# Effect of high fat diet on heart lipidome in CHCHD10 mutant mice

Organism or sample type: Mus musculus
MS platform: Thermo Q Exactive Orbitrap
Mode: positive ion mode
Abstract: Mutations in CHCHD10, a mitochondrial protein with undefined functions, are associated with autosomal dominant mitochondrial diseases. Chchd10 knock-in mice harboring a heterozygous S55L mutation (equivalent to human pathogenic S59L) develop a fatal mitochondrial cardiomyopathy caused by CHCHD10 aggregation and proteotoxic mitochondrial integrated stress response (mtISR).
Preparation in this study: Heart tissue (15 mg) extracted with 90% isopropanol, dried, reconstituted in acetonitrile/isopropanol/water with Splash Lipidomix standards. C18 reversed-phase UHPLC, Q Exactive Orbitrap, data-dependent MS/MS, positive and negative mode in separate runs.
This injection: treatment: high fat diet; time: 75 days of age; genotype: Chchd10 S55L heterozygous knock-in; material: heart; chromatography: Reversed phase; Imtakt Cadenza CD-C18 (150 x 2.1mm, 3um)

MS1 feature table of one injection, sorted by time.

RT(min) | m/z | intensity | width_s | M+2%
13.75 | 815.480 | 3.0e5 | 12 | -
13.77 | 793.498 | 6.8e5 | 12 | -
13.77 | 771.516 | 3.0e5 | 12 | -
13.79 | 836.521 | 4.3e5 | 11 | 17
13.81 | 880.584 | 1.6e6 | 13 | 18
13.83 | 675.543 | 4.2e6 | 15 | 10
13.83 | 697.525 | 5.9e5 | 12 | 13
13.85 | 678.506 | 9.4e5 | 15 | 10
13.91 | 826.534 | 4.5e5 | 29 | -
13.93 | 926.576 | 2.5e5 | 15 | 22
13.97 | 817.495 | 1.2e6 | 13 | 15
13.99 | 790.558 | 3.3e6 | 12 | 14
13.99 | 811.483 | 4.3e5 | 12 | 19
13.99 | 763.509 | 2.8e5 | 13 | -
13.99 | 755.518 | 2.8e5 | 7 | 28
14.01 | 795.513 | 3.2e6 | 12 | 12
14.01 | 773.531 | 1.9e6 | 12 | 12
14.01 | 339.289 | 1.9e6 | 13 | 4
14.01 | 337.273 | 1.8e6 | 13 | -
14.01 | 902.472 | 2.7e5 | 10 | 16
14.03 | 818.590 | 2.4e5 | 10 | 19
14.09 | 800.579 | 1.0e6 | 13 | -
14.09 | 1105.692 | 2.9e5 | 11 | -
14.11 | 808.511 | 2.9e6 | 14 | 16
14.13 | 850.249 | 5.1e5 | 12 | 74
14.13 | 911.512 | 3.9e5 | 18 | -
14.15 | 723.539 | 4.0e6 | 12 | 14
14.15 | 776.518 | 6.6e5 | 11 | -
14.17 | 988.525 | 4.1e5 | 13 | -
14.17 | 788.045 | 4.0e5 | 8 | -
14.17 | 892.530 | 3.2e5 | 11 | -
14.19 | 755.540 | 3.5e6 | 13 | -
14.19 | 853.052 | 2.2e6 | 10 | -
14.19 | 739.514 | 1.0e6 | 9 | -
14.19 | 842.059 | 8.6e5 | 9 | -
14.19 | 889.622 | 8.6e5 | 16 | -
14.19 | 728.522 | 6.4e5 | 14 | -
14.19 | 704.568 | 6.1e5 | 11 | -
14.19 | 826.592 | 5.8e5 | 32 | -
14.19 | 950.523 | 5.6e5 | 8 | -
14.19 | 842.560 | 3.6e5 | 9 | -
14.21 | 937.526 | 5.8e6 | 14 | 19
14.21 | 920.537 | 2.2e6 | 10 | -
14.21 | 953.501 | 1.4e6 | 13 | 19
14.21 | 985.675 | 7.9e5 | 10 | -
14.21 | 850.042 | 5.6e5 | 6 | -
14.21 | 912.511 | 4.4e5 | 12 | -
14.21 | 931.505 | 3.8e5 | 6 | -
14.21 | 841.555 | 3.8e5 | 10 | -
14.23 | 834.526 | 3.6e6 | 14 | -
14.23 | 705.552 | 7.2e5 | 13 | -
14.23 | 972.508 | 6.6e5 | 13 | -
14.23 | 434.761 | 4.2e5 | 9 | -
14.23 | 892.030 | 2.5e5 | 8 | -
14.25 | 888.621 | 1.3e6 | 18 | -
14.25 | 914.519 | 7.7e5 | 13 | -
14.25 | 768.553 | 7.7e5 | 12 | -
14.25 | 1039.483 | 3.9e5 | 8 | -
14.25 | 777.522 | 3.7e5 | 16 | -
14.25 | 932.494 | 3.4e5 | 13 | -
14.25 | 982.508 | 3.3e5 | 13 | -
14.25 | 878.491 | 3.3e5 | 11 | -
14.27 | 856.509 | 1.2e6 | 12 | 23
14.27 | 910.506 | 8.8e5 | 12 | -
14.27 | 874.604 | 7.9e5 | 14 | -
14.27 | 827.598 | 3.4e5 | 31 | -
14.28 | 836.530 | 7.8e5 | 11 | -
14.28 | 862.544 | 4.5e5 | 11 | -
14.28 | 729.525 | 2.5e5 | 19 | -
14.32 | 736.491 | 4.6e5 | 7 | -
14.32 | 802.593 | 4.1e5 | 26 | -
14.32 | 774.533 | 2.5e5 | 6 | -
14.32 | 788.557 | 2.4e5 | 11 | -
14.34 | 802.535 | 1.1e6 | 21 | -
14.34 | 919.468 | 2.5e5 | 11 | -
14.36 | 859.531 | 4.1e6 | 12 | -
14.36 | 903.495 | 1.6e6 | 12 | 21
14.36 | 338.341 | 4.1e5 | 37 | -
14.36 | 988.473 | 2.8e5 | 12 | -
14.38 | 897.484 | 9.8e5 | 13 | 20
14.38 | 774.565 | 4.6e5 | 15 | -
14.38 | 818.508 | 3.3e5 | 20 | -
14.44 | 834.498 | 4.6e5 | 7 | -
14.46 | 812.520 | 3.4e6 | 13 | 16
14.46 | 738.506 | 7.2e5 | 13 | -
14.50 | 782.562 | 2.4e6 | 20 | 11
14.50 | 991.481 | 2.6e5 | 13 | -
14.52 | 885.547 | 5.1e6 | 12 | 18
14.52 | 923.499 | 1.3e6 | 13 | 18
14.52 | 930.604 | 4.7e5 | 12 | 22
14.52 | 445.367 | 3.9e5 | 14 | -
14.52 | 770.511 | 3.8e5 | 12 | 23
14.52 | 941.466 | 2.4e5 | 18 | 45
14.54 | 804.552 | 5.8e6 | 12 | -
14.54 | 762.506 | 2.8e6 | 12 | 13
14.54 | 929.511 | 1.8e6 | 14 | -
14.54 | 784.486 | 6.4e5 | 9 | -
14.54 | 840.574 | 4.5e5 | 12 | -
14.54 | 945.485 | 2.9e5 | 17 | 26
14.56 | 762.541 | 6.3e5 | 11 | -
14.56 | 826.534 | 4.8e5 | 11 | -
14.56 | 768.493 | 4.5e5 | 11 | -
14.58 | 752.519 | 1.7e6 | 13 | -
14.58 | 1014.488 | 3.5e5 | 15 | -
14.58 | 790.572 | 2.5e5 | 10 | -
14.60 | 880.583 | 3.8e6 | 13 | 20
14.62 | 834.600 | 2.8e5 | 12 | 29
14.64 | 837.496 | 2.5e5 | 13 | -
14.68 | 469.365 | 3.3e5 | 10 | -
14.74 | 859.593 | 2.8e5 | 14 | -
14.76 | 792.552 | 4.9e6 | 13 | 16
14.76 | 784.511 | 3.4e6 | 13 | 14
14.76 | 857.515 | 2.3e6 | 13 | -
14.76 | 836.536 | 1.1e6 | 19 | -
14.76 | 879.494 | 5.6e5 | 12 | -
14.76 | 873.483 | 3.6e5 | 13 | -
14.78 | 704.521 | 3.7e6 | 15 | 10
14.78 | 575.502 | 3.7e6 | 13 | 9
14.78 | 727.575 | 3.6e5 | 12 | -
14.80 | 787.601 | 3.9e5 | 6 | -
14.80 | 788.611 | 3.4e5 | 8 | -
14.80 | 613.271 | 3.0e5 | 14 | -
14.82 | 835.530 | 1.8e6 | 13 | -
14.82 | 788.558 | 4.9e5 | 13 | -
14.82 | 786.597 | 4.4e5 | 23 | -
14.82 | 687.182 | 3.5e5 | 12 | -
14.82 | 688.179 | 3.3e5 | 12 | -
14.82 | 927.526 | 2.7e5 | 9 | -
14.82 | 826.593 | 2.7e5 | 7 | -
14.84 | 759.564 | 1.0e6 | 23 | -
14.84 | 817.557 | 4.1e5 | 8 | -
14.85 | 896.535 | 1.6e6 | 14 | -
14.85 | 864.618 | 1.1e6 | 14 | -
14.85 | 961.673 | 3.1e5 | 7 | -
14.85 | 651.533 | 3.0e5 | 10 | -
14.85 | 738.647 | 2.9e5 | 13 | -
14.85 | 958.503 | 2.6e5 | 13 | -
14.87 | 913.526 | 4.0e6 | 14 | 19
14.87 | 832.509 | 1.2e6 | 12 | -
14.87 | 926.525 | 4.4e5 | 12 | -
14.87 | 825.539 | 3.7e5 | 8 | -
14.87 | 965.541 | 3.5e5 | 13 | -
14.87 | 928.590 | 3.3e5 | 13 | -
14.87 | 854.487 | 3.1e5 | 15 | -
14.89 | 810.526 | 5.0e6 | 10 | 15
14.89 | 829.052 | 1.7e6 | 9 | -
14.89 | 850.607 | 8.4e5 | 13 | -
14.89 | 886.506 | 6.6e5 | 9 | 52
14.89 | 890.521 | 6.4e5 | 13 | -
14.89 | 863.553 | 6.2e5 | 14 | -
14.89 | 948.505 | 4.3e5 | 13 | -
14.89 | 964.523 | 3.7e5 | 13 | -
14.89 | 1015.484 | 3.1e5 | 14 | -
14.91 | 961.674 | 6.0e5 | 8 | -
14.91 | 686.181 | 5.2e5 | 16 | -
14.91 | 818.055 | 4.7e5 | 10 | -
14.91 | 422.761 | 4.0e5 | 13 | -
14.93 | 878.573 | 5.9e6 | 13 | -
14.93 | 905.508 | 6.7e5 | 14 | -
14.93 | 809.682 | 4.3e5 | 9 | -
14.95 | 601.518 | 6.1e6 | 13 | 11
14.95 | 883.529 | 3.6e6 | 13 | -
14.95 | 912.520 | 2.5e5 | 20 | -
14.97 | 861.546 | 2.5e6 | 14 | -
14.97 | 818.566 | 1.8e6 | 18 | -
14.97 | 800.582 | 3.0e5 | 14 | -
14.99 | 899.498 | 5.9e5 | 13 | -
14.99 | 803.599 | 2.5e5 | 12 | -
14.99 | 713.494 | 2.4e5 | 4 | -
15.01 | 764.557 | 1.9e6 | 12 | 14
15.03 | 758.558 | 5.0e6 | 25 | -
15.03 | 854.565 | 4.0e6 | 13 | -
15.03 | 870.538 | 1.0e6 | 12 | -
15.05 | 778.535 | 3.2e6 | 25 | -
15.05 | 802.535 | 2.2e6 | 12 | -
15.05 | 826.476 | 1.9e6 | 12 | 22
15.05 | 794.507 | 8.6e5 | 16 | -
15.05 | 939.541 | 5.5e5 | 12 | -
15.05 | 647.502 | 5.0e5 | 12 | -
15.05 | 818.509 | 4.8e5 | 11 | -
15.05 | 917.461 | 3.9e5 | 15 | -
15.09 | 464.446 | 1.8e6 | 11 | 9
15.09 | 626.214 | 1.0e6 | 16 | 47
15.09 | 482.456 | 8.0e5 | 11 | -
15.09 | 894.454 | 2.9e5 | 13 | -
15.11 | 721.584 | 2.3e6 | 14 | 11
15.11 | 832.482 | 1.8e6 | 14 | 15
15.11 | 504.438 | 1.0e6 | 11 | 10
15.11 | 727.513 | 5.6e5 | 13 | -
15.11 | 743.566 | 4.9e5 | 14 | -
15.11 | 692.521 | 3.8e5 | 12 | -
15.11 | 819.513 | 3.7e5 | 16 | -
15.11 | 848.456 | 2.9e5 | 12 | -
15.11 | 520.412 | 2.8e5 | 11 | -
15.11 | 796.516 | 2.5e5 | 12 | -
15.11 | 393.297 | 2.4e5 | 20 | -
15.13 | 711.540 | 3.2e6 | 13 | 10
15.13 | 814.497 | 3.5e5 | 11 | -
15.15 | 792.516 | 1.1e6 | 13 | -
15.15 | 366.373 | 7.7e5 | 14 | -
15.17 | 760.514 | 1.6e6 | 12 | -
15.19 | 643.454 | 2.9e5 | 13 | -
15.21 | 666.530 | 3.1e5 | 13 | -
15.23 | 638.498 | 7.8e5 | 18 | -
15.23 | 894.541 | 2.4e5 | 5 | -
15.24 | 738.506 | 3.4e6 | 12 | 14
15.24 | 760.484 | 5.5e5 | 7 | -
15.24 | 887.558 | 3.9e5 | 7 | -
15.24 | 746.511 | 2.6e5 | 11 | -
15.26 | 889.527 | 4.5e6 | 19 | -
15.26 | 810.601 | 9.9e5 | 13 | -
15.26 | 905.503 | 9.6e5 | 20 | -
15.26 | 862.507 | 7.2e5 | 10 | -
15.26 | 447.346 | 5.0e5 | 15 | -
15.26 | 1087.683 | 4.8e5 | 7 | -
15.26 | 934.507 | 4.3e5 | 3 | -
15.26 | 392.287 | 2.5e5 | 30 | -
15.28 | 866.522 | 7.7e5 | 17 | -
15.28 | 791.574 | 5.4e5 | 11 | -
15.28 | 941.535 | 4.4e5 | 15 | -
15.28 | 884.494 | 4.1e5 | 17 | -
15.28 | 842.623 | 2.8e5 | 6 | -
15.30 | 786.529 | 1.4e6 | 14 | -
15.30 | 801.541 | 6.1e5 | 12 | -
15.30 | 902.526 | 5.9e5 | 9 | -
15.32 | 814.573 | 3.5e6 | 14 | -
15.32 | 872.535 | 2.2e6 | 16 | -
15.32 | 840.623 | 1.1e6 | 21 | -
15.32 | 937.677 | 9.6e5 | 16 | -
15.32 | 891.533 | 9.5e5 | 12 | -
15.32 | 738.541 | 7.4e5 | 14 | -
15.32 | 875.544 | 4.8e5 | 16 | -
15.32 | 837.543 | 4.6e5 | 15 | -
15.34 | 805.050 | 3.7e6 | 9 | -
15.34 | 793.559 | 1.4e6 | 10 | -
15.34 | 1195.330 | 1.1e6 | 10 | -
15.34 | 1184.338 | 8.1e5 | 7 | -
15.34 | 410.761 | 5.5e5 | 8 | -
15.34 | 991.636 | 5.3e5 | 19 | -
15.36 | 826.598 | 8.3e5 | 23 | -
15.36 | 846.597 | 8.1e5 | 13 | -
15.36 | 867.521 | 6.2e5 | 10 | -
15.36 | 851.551 | 5.2e5 | 13 | -
15.38 | 782.627 | 4.6e6 | 14 | -
15.38 | 868.532 | 1.1e6 | 15 | -
15.40 | 569.541 | 1.2e6 | 13 | -
15.40 | 411.263 | 4.1e5 | 9 | -
15.42 | 762.508 | 9.4e5 | 13 | -
15.42 | 792.547 | 6.9e5 | 10 | -
15.42 | 862.552 | 6.2e5 | 15 | -
15.42 | 924.505 | 5.3e5 | 17 | -
15.42 | 864.514 | 4.4e5 | 6 | -
15.42 | 760.561 | 3.5e5 | 12 | -
15.44 | 874.539 | 1.1e6 | 20 | -
15.44 | 841.624 | 8.6e5 | 20 | -
15.44 | 861.545 | 5.4e5 | 8 | -
15.44 | 883.529 | 5.3e5 | 7 | -
15.44 | 991.485 | 4.5e5 | 16 | -
15.44 | 808.508 | 4.1e5 | 5 | -
15.44 | 824.528 | 3.0e5 | 16 | -
15.48 | 882.599 | 4.8e6 | 13 | 21
15.48 | 747.517 | 3.8e6 | 12 | 13
15.48 | 715.575 | 9.0e5 | 13 | -
15.48 | 688.489 | 5.6e5 | 12 | -
15.48 | 838.534 | 5.5e5 | 7 | -
15.48 | 718.538 | 3.9e5 | 33 | -
15.48 | 819.568 | 2.9e5 | 8 | -
15.48 | 705.523 | 2.8e5 | 13 | -
15.50 | 785.468 | 8.9e5 | 12 | 21
15.50 | 724.630 | 4.3e5 | 9 | -
15.50 | 664.528 | 3.0e5 | 8 | -
15.52 | 769.499 | 5.3e6 | 13 | 13
15.54 | 791.479 | 1.1e6 | 11 | 10
15.54 | 1168.707 | 5.1e5 | 15 | -
15.54 | 1024.675 | 3.0e5 | 12 | -
15.54 | 313.273 | 2.6e5 | 18 | -
15.56 | 741.554 | 1.7e6 | 21 | 12
15.56 | 720.496 | 1.3e6 | 12 | -
15.56 | 569.363 | 7.6e5 | 19 | -
15.56 | 909.546 | 7.1e5 | 12 | 25
15.56 | 1046.659 | 5.8e5 | 13 | -
15.57 | 553.389 | 2.3e6 | 18 | -
15.57 | 576.466 | 2.0e6 | 18 | 6
15.57 | 627.534 | 8.7e5 | 14 | 15
15.57 | 742.476 | 3.3e5 | 13 | -
15.57 | 416.373 | 2.4e5 | 26 | -
15.57 | 604.497 | 2.4e5 | 19 | -
15.59 | 1197.746 | 1.3e6 | 13 | 8
15.59 | 632.528 | 1.2e6 | 20 | 13
15.59 | 904.589 | 1.1e6 | 14 | 21
15.59 | 618.511 | 7.2e5 | 18 | -
15.59 | 1167.703 | 6.2e5 | 18 | -
15.59 | 575.445 | 5.4e5 | 18 | -
15.59 | 887.561 | 5.2e5 | 14 | -
15.59 | 750.504 | 3.5e5 | 12 | -
15.61 | 601.519 | 2.0e6 | 22 | 11
15.61 | 890.574 | 1.4e6 | 12 | -
15.61 | 613.519 | 1.4e6 | 12 | 14
15.61 | 895.530 | 1.0e6 | 12 | 15
15.61 | 564.429 | 9.9e5 | 19 | -
15.61 | 592.460 | 6.3e5 | 18 | -
15.61 | 971.577 | 3.9e5 | 12 | -
15.61 | 836.519 | 2.5e5 | 7 | -
15.63 | 795.571 | 2.3e6 | 18 | -
15.63 | 795.513 | 1.1e6 | 16 | -
15.63 | 728.604 | 1.0e6 | 14 | -
15.63 | 569.384 | 6.0e5 | 14 | -
15.63 | 589.461 | 4.6e5 | 12 | -
15.63 | 773.532 | 4.5e5 | 15 | -
15.63 | 776.582 | 2.8e5 | 14 | -
15.65 | 814.537 | 1.5e6 | 14 | -
15.65 | 788.558 | 1.2e6 | 14 | 110
15.65 | 548.540 | 4.6e5 | 12 | -
15.67 | 816.588 | 2.9e6 | 13 | 19
15.67 | 1163.740 | 5.0e5 | 14 | 26
15.67 | 890.653 | 4.2e5 | 11 | -
15.67 | 736.487 | 4.1e5 | 13 | -
15.67 | 585.358 | 2.9e5 | 18 | -
15.69 | 794.567 | 4.7e6 | 18 | -
15.69 | 714.506 | 1.9e6 | 14 | 10
15.69 | 810.530 | 1.4e6 | 15 | -
15.69 | 796.574 | 6.6e5 | 16 | -
15.69 | 710.593 | 4.8e5 | 15 | -
15.69 | 822.599 | 2.9e5 | 16 | -
15.69 | 787.603 | 2.8e5 | 16 | -
15.71 | 802.477 | 1.8e6 | 9 | -
15.71 | 808.484 | 8.5e5 | 12 | -
15.71 | 777.612 | 3.2e5 | 12 | -
15.73 | 786.502 | 5.9e6 | 13 | -
15.73 | 799.517 | 1.1e6 | 14 | 12
15.73 | 429.372 | 7.8e5 | 23 | -
15.75 | 777.536 | 6.1e6 | 13 | 29
15.75 | 740.558 | 2.4e6 | 12 | -
15.75 | 754.550 | 2.0e6 | 13 | -
15.75 | 793.508 | 9.2e5 | 13 | -
15.75 | 880.581 | 7.6e5 | 15 | -
15.75 | 811.532 | 7.0e5 | 15 | -
15.75 | 861.610 | 4.5e5 | 12 | -
15.75 | 657.234 | 3.5e5 | 15 | -
15.75 | 813.499 | 3.0e5 | 8 | -
15.75 | 815.487 | 3.0e5 | 12 | -
15.77 | 730.537 | 1.7e6 | 22 | -
15.77 | 794.510 | 1.1e6 | 12 | -
15.77 | 750.563 | 7.3e5 | 12 | -
15.77 | 623.502 | 3.7e5 | 12 | -
15.77 | 338.341 | 3.0e5 | 23 | -
15.79 | 792.574 | 2.5e6 | 12 | -
15.79 | 827.596 | 3.9e5 | 12 | -
15.79 | 714.542 | 3.5e5 | 11 | -
15.81 | 797.528 | 2.2e6 | 12 | -
15.81 | 776.523 | 1.1e6 | 15 | -
15.81 | 819.509 | 3.5e5 | 9 | -
15.81 | 876.621 | 3.4e5 | 9 | -
15.83 | 339.289 | 3.7e6 | 12 | -
15.83 | 812.517 | 8.1e5 | 7 | -
15.83 | 800.577 | 4.1e5 | 11 | -
15.83 | 772.533 | 3.4e5 | 7 | -
15.83 | 611.540 | 3.2e5 | 9 | -
15.83 | 987.691 | 3.2e5 | 6 | -
15.85 | 870.538 | 4.6e6 | 9 | 23
15.85 | 790.537 | 4.5e6 | 10 | -
15.85 | 776.555 | 1.9e6 | 10 | -
15.85 | 775.546 | 1.9e6 | 12 | -
15.85 | 832.666 | 1.6e6 | 7 | -
15.85 | 939.542 | 1.5e6 | 9 | -
15.85 | 832.501 | 1.5e6 | 9 | -
15.85 | 832.518 | 1.4e6 | 8 | -
15.85 | 745.585 | 8.4e5 | 10 | -
15.85 | 734.576 | 8.4e5 | 8 | -
15.85 | 890.632 | 5.2e5 | 7 | -
15.85 | 922.550 | 4.6e5 | 7 | -
15.85 | 923.554 | 4.4e5 | 7 | -
15.85 | 837.595 | 2.4e5 | 8 | -
15.87 | 690.541 | 3.8e5 | 7 | -
15.89 | 766.572 | 1.6e6 | 13 | -
15.89 | 837.545 | 1.4e6 | 10 | -
15.89 | 847.537 | 7.4e5 | 7 | -
15.89 | 926.571 | 3.8e5 | 8 | -
15.91 | 913.525 | 2.6e6 | 7 | 22
15.91 | 445.120 | 2.4e6 | 13 | 23
15.91 | 738.503 | 1.6e6 | 13 | -
15.91 | 961.672 | 8.9e5 | 23 | -
15.91 | 886.508 | 5.3e5 | 5 | -
15.91 | 429.088 | 4.8e5 | 14 | -
15.91 | 1004.562 | 4.4e5 | 6 | -
15.93 | 896.534 | 1.4e6 | 16 | -
15.94 | 462.146 | 2.2e6 | 13 | 39
15.94 | 836.539 | 1.9e6 | 16 | -
15.94 | 850.604 | 6.7e5 | 8 | -
15.96 | 829.055 | 2.9e6 | 14 | -
15.96 | 817.561 | 1.6e6 | 13 | -
15.96 | 602.520 | 9.4e5 | 3 | -
15.98 | 825.538 | 1.4e6 | 14 | -
15.98 | 890.523 | 9.7e5 | 17 | -
16.00 | 808.512 | 2.4e6 | 5 | -
16.00 | 422.761 | 8.7e5 | 7 | -
16.00 | 865.627 | 7.5e5 | 22 | -
16.02 | 790.574 | 3.5e6 | 15 | -
16.02 | 601.520 | 1.7e6 | 14 | -
16.02 | 830.054 | 9.8e5 | 13 | -
